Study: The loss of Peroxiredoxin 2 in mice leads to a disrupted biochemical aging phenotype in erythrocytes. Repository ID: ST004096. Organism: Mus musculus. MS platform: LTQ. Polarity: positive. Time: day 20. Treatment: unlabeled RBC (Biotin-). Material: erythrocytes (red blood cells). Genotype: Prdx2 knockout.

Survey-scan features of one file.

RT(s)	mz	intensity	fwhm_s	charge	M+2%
322	777.7	2.5e4	4	-	-
322	670.2	2.3e4	6	-	-
322	674.6	2.1e4	5	-	-
322	601.4	2.0e4	3	-	-
322	221.2	1.9e4	3	-	-
322	691.6	1.6e4	4	-	-
322	793.3	6.4e4	6	-	-
322	785.7	5.5e4	3	-	-
322	528.2	4.2e4	8	1	-
322	779.4	4.0e4	11	-	-
322	668.4	3.6e4	6	-	-
322	787.6	3.4e4	5	-	-
322	638.6	3.0e4	3	-	-
322	513.3	3.0e4	4	-	-
322	815.5	2.9e4	2	-	-
322	228.3	2.6e4	14	-	-
322	134.3	1.4e4	2	-	-
322	702.3	9.2e4	9	-	-
322	271.2	8.9e4	2	-	-
322	382.2	8.4e4	6	-	-
322	385.3	8.3e4	4	-	-
322	319.2	6.6e4	4	-	-
322	500.2	6.4e4	2	-	-
322	750.2	6.3e4	3	-	-
322	379.3	6.3e4	3	-	-
322	343.3	5.1e4	2	-	-
322	788.0	4.3e4	3	-	-
322	147.2	4.2e4	11	-	-
322	802.1	2.9e4	4	-	-
322	708.4	2.6e4	12	-	-
322	673.0	2.4e4	7	-	-
322	541.6	2.3e4	4	-	-
322	912.8	1.4e4	4	-	-
323	309.3	8.2e4	2	-	-
323	387.3	6.7e4	9	-	-
323	287.2	6.2e4	4	-	-
323	172.3	4.2e4	11	-	-
323	241.2	3.9e4	9	-	-
323	561.9	3.8e4	2	-	-
323	491.5	3.4e4	7	-	-
323	791.6	3.2e4	8	-	-
323	664.5	3.1e4	2	-	-
323	704.1	3.0e4	2	-	-
323	830.9	2.9e4	4	-	-
323	347.2	2.7e4	8	-	-
323	849.5	2.4e4	2	-	-
323	497.3	2.2e4	5	-	-
323	155.1	2.1e4	10	-	-
323	518.0	2.0e4	4	-	-
323	817.4	1.7e4	4	-	-
323	316.1	6.3e4	10	-	-
323	416.2	3.5e4	7	-	-
323	665.7	3.1e4	2	-	-
323	616.1	3.1e4	4	-	-
323	482.2	2.9e4	4	-	-
323	242.3	1.8e4	16	-	-
323	158.3	1.8e4	4	-	-
323	118.3	1.8e4	5	-	-
323	564.4	1.7e4	4	-	-
324	824.8	4.2e4	3	-	-
324	818.3	3.2e4	5	1	-
324	831.6	3.1e4	3	-	-
324	761.6	2.7e4	8	-	-
324	576.3	2.4e4	2	-	-
324	350.2	2.2e4	7	-	-
324	614.2	2.1e4	3	-	-
324	640.8	2.1e4	4	-	-
324	906.4	2.0e4	4	-	-
324	843.5	5.3e4	2	-	-
324	264.2	4.8e4	4	-	-
324	489.3	4.2e4	4	-	-
324	490.3	3.7e4	5	-	-
324	741.0	3.4e4	3	-	-
324	803.5	2.6e4	4	-	-
324	492.3	2.6e4	11	-	-
324	731.3	2.6e4	5	-	-
324	773.7	2.5e4	5	-	-
324	282.2	2.5e4	7	-	-
324	348.1	8.1e4	3	-	-
324	768.4	7.0e4	7	-	-
324	452.2	4.3e4	5	-	-
324	495.4	3.7e4	3	-	-
324	466.1	3.6e4	5	-	-
324	351.3	3.5e4	10	-	-
324	537.3	3.1e4	7	-	-
324	846.2	2.8e4	2	-	-
324	853.8	1.9e4	3	-	-
325	838.1	4.2e4	2	-	-
325	493.4	3.9e4	4	-	-
325	114.2	3.6e4	5	-	-
325	745.3	3.0e4	4	-	-
325	437.4	2.7e4	4	-	-
325	710.5	2.6e4	6	-	-
325	483.3	2.5e4	4	-	-
325	540.3	2.3e4	3	-	-
325	651.0	2.0e4	2	-	-
325	669.3	1.4e4	2	-	-
325	534.2	6.0e4	3	1	-
325	399.4	5.8e4	6	-	-
325	488.3	5.6e4	3	-	-
325	904.6	4.3e4	2	-	-
325	740.2	4.0e4	4	-	-
325	487.4	3.4e4	4	-	-
325	513.8	2.9e4	3	-	-
325	268.2	2.8e4	5	-	-
325	827.5	2.6e4	4	-	-
325	532.3	2.6e4	5	-	-
325	747.4	2.4e4	1	-	-
325	860.6	2.2e4	3	-	-
325	701.6	2.0e4	8	-	-
325	392.1	4.5e4	24	-	-
325	734.5	2.9e4	2	-	-
326	302.1	8.4e4	2	-	-
326	263.3	7.6e4	2	-	-
326	469.4	4.9e4	9	-	-
326	285.2	4.8e4	2	-	-
326	785.5	3.9e4	5	-	-
326	612.5	2.5e4	3	-	-
326	556.3	2.1e4	3	-	-
326	438.4	7.3e4	2	-	-
326	774.6	6.2e4	10	-	-
326	465.4	5.0e4	2	-	-
326	903.8	4.8e4	2	-	-
326	800.2	2.8e4	3	-	-
326	845.6	2.7e4	4	-	-
326	211.2	2.2e4	4	-	-
326	700.5	1.5e4	2	-	-
327	461.3	6.3e4	2	-	-
327	494.3	5.4e4	4	-	-
327	480.2	5.3e4	4	-	-
327	898.4	3.3e4	3	1	-
327	446.2	3.2e4	3	-	-
327	536.1	2.6e4	5	-	-
327	772.5	6.0e4	5	-	-
327	554.2	5.4e4	2	-	-
327	771.6	5.0e4	2	-	-
327	659.2	4.4e4	2	-	-
327	859.7	3.7e4	3	-	-
327	610.1	2.7e4	3	-	-
327	287.3	2.6e4	7	-	-
327	188.1	2.6e4	25	-	-
327	821.4	2.5e4	3	-	-
327	570.4	2.4e4	8	-	-
327	539.4	2.4e4	2	-	-
327	572.4	2.4e4	3	-	-
327	443.2	1.9e4	3	-	-
327	844.5	1.8e4	2	-	-
327	896.4	1.4e4	3	-	-
327	486.2	7.0e4	2	-	-
327	683.6	6.8e4	2	1	-
327	436.3	6.7e4	3	-	-
327	696.1	5.9e4	3	-	-
327	727.4	5.8e4	2	-	-
327	778.1	5.0e4	4	-	-
327	854.7	4.7e4	5	-	-
327	511.2	4.3e4	4	-	-
327	826.0	4.0e4	4	-	-
327	725.4	3.9e4	4	-	-
327	717.6	3.7e4	5	-	-
327	350.3	3.2e4	5	-	-
327	624.3	2.6e4	9	-	-
327	870.3	2.6e4	6	-	-
327	689.5	2.3e4	6	-	-
327	587.6	1.1e4	4	-	-
328	639.5	8.4e4	3	1	-
328	317.4	5.7e4	4	-	-
328	202.1	4.8e4	12	-	-
328	600.3	3.8e4	8	-	-
328	510.5	3.6e4	4	-	-
328	905.1	2.7e4	4	-	-
328	633.2	2.3e4	5	-	-
328	791.7	2.1e4	3	-	-
328	365.3	6.3e4	6	-	-
328	750.4	5.5e4	3	-	-
328	861.7	3.7e4	9	-	-
328	755.4	2.9e4	7	-	-
328	312.3	2.5e4	4	-	-
328	575.8	2.0e4	4	-	-
328	924.7	1.7e4	5	-	-
329	512.2	6.0e4	6	1	-
329	852.5	5.7e4	1	-	-
329	408.1	5.1e4	4	-	-
329	779.0	4.3e4	4	-	-
329	630.2	4.3e4	2	-	-
329	741.3	4.0e4	8	-	-
329	647.1	4.0e4	3	-	-
329	737.8	2.9e4	4	-	-
329	781.6	2.8e4	8	-	-
329	648.0	2.8e4	4	-	-
329	620.7	2.3e4	3	-	-
329	493.4	2.2e4	3	-	-
329	583.4	1.8e4	3	-	-
329	511.7	9.2e4	4	1	-
329	850.4	6.1e4	3	1	-
329	409.1	4.9e4	7	-	-
329	716.6	4.8e4	2	-	-
329	578.3	4.7e4	5	1	-
329	369.4	4.6e4	2	-	-
329	364.1	3.6e4	5	-	-
329	513.6	2.9e4	1	-	-
